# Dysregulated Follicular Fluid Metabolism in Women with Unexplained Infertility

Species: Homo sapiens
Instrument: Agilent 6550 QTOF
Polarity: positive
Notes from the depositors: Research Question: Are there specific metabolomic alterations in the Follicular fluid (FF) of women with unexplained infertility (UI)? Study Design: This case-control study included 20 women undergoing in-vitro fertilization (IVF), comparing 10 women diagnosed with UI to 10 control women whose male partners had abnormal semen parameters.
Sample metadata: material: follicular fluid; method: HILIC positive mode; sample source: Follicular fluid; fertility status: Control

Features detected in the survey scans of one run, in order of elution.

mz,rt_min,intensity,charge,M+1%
494.3418,5.65,3.7e3,-,-
575.3587,5.65,3.7e3,-,-
338.2614,5.65,3.4e3,-,-
768.5048,5.65,3.4e3,-,-
115.1217,5.65,3.4e3,-,-
582.3902,5.65,3.4e3,-,-
325.2290,5.65,3.3e3,-,-
668.4324,5.65,3.3e3,-,-
554.3528,5.65,3.2e3,-,-
424.2620,5.65,3.1e3,-,-
754.4912,5.65,3.1e3,-,-
383.3198,5.65,3.0e3,-,-
726.4768,5.65,2.9e3,-,-
482.3459,5.65,2.9e3,-,-
667.4455,5.65,2.9e3,-,-
653.4313,5.65,2.8e3,-,-
525.3516,5.65,2.8e3,-,-
752.4998,5.65,2.8e3,-,-
283.1928,5.65,2.7e3,-,-
739.4751,5.65,2.6e3,-,-
348.1903,5.65,2.6e3,-,-
723.4655,5.65,2.5e3,-,-
417.2711,5.65,2.4e3,-,-
731.4480,5.65,2.4e3,-,-
342.2945,5.65,2.4e3,-,-
150.0756,5.70,8.6e3,-,-
158.0610,5.70,8.6e3,-,-
224.1282,5.70,7.8e3,-,-
418.3568,5.70,7.5e3,-,-
499.3403,5.70,7.1e3,-,-
196.8669,5.70,6.7e3,-,-
553.3734,5.70,6.5e3,-,-
705.4362,5.70,6.3e3,-,-
257.2435,5.70,6.0e3,-,-
626.4296,5.70,5.6e3,-,-
389.3307,5.70,5.4e3,-,-
116.1056,5.70,5.2e3,-,-
677.4316,5.70,4.9e3,-,-
276.2840,5.70,4.7e3,-,-
175.0882,5.70,4.7e3,-,-
